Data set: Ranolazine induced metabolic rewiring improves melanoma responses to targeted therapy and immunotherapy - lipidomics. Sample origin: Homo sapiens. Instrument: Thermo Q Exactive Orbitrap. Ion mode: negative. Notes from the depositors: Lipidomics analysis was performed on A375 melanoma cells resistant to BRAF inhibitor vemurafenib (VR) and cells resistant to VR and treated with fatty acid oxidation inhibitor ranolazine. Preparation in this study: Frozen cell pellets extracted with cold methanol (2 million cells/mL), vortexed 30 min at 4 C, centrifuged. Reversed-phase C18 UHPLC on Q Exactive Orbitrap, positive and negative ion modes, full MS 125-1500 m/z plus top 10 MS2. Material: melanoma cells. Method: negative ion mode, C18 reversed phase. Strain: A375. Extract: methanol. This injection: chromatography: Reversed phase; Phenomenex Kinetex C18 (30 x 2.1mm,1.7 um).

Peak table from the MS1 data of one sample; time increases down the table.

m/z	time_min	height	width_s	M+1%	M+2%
342.9135	0.27	1.5e6	8	-	-
528.9671	0.27	1.5e6	6	-	-
212.0901	0.27	1.4e6	7	-	-
260.9759	0.27	1.1e6	10	-	-
200.9720	0.27	1.1e6	8	-	-
424.9169	0.27	1.0e6	7	-	-
584.8639	0.27	9.3e5	7	-	-
298.9319	0.27	7.9e5	7	-	-
260.8926	0.27	7.7e5	7	-	-
748.9535	0.27	7.2e5	6	-	-
130.0862	0.27	7.1e5	8	-	-
562.8163	0.27	6.8e5	6	-	-
239.0772	0.27	6.3e5	6	-	-
610.9691	0.27	6.0e5	5	-	-
181.0711	0.27	5.9e5	5	-	-
506.9199	0.27	5.8e5	6	-	-
378.9559	0.27	5.8e5	7	-	-
164.0708	0.27	5.7e5	6	-	-
246.0748	0.27	5.7e5	5	-	-
518.9177	0.27	5.4e5	6	-	-
600.9208	0.27	5.3e5	6	-	-
350.0406	0.27	4.9e5	7	-	-
250.0310	0.27	4.9e5	8	-	-
682.9241	0.27	4.3e5	7	-	-
700.7816	0.27	4.3e5	6	-	-
622.7730	0.27	3.9e5	5	-	-
438.8935	0.27	3.9e5	7	-	-
462.9379	0.27	3.8e5	7	-	-
520.9151	0.27	3.7e5	7	-	-
170.0427	0.27	3.5e5	8	-	-
253.0307	0.27	3.5e5	5	-	-
438.9118	0.27	3.3e5	7	-	-
494.8734	0.27	3.2e5	6	-	-
447.9678	0.27	3.0e5	5	-	-
718.8356	0.27	2.7e5	6	-	-
684.9233	0.27	2.7e5	6	-	-
578.8543	0.27	2.7e5	6	-	-
432.0440	0.27	2.7e5	5	-	-
544.9395	0.27	2.5e5	7	-	-
410.0618	0.27	2.5e5	5	-	-
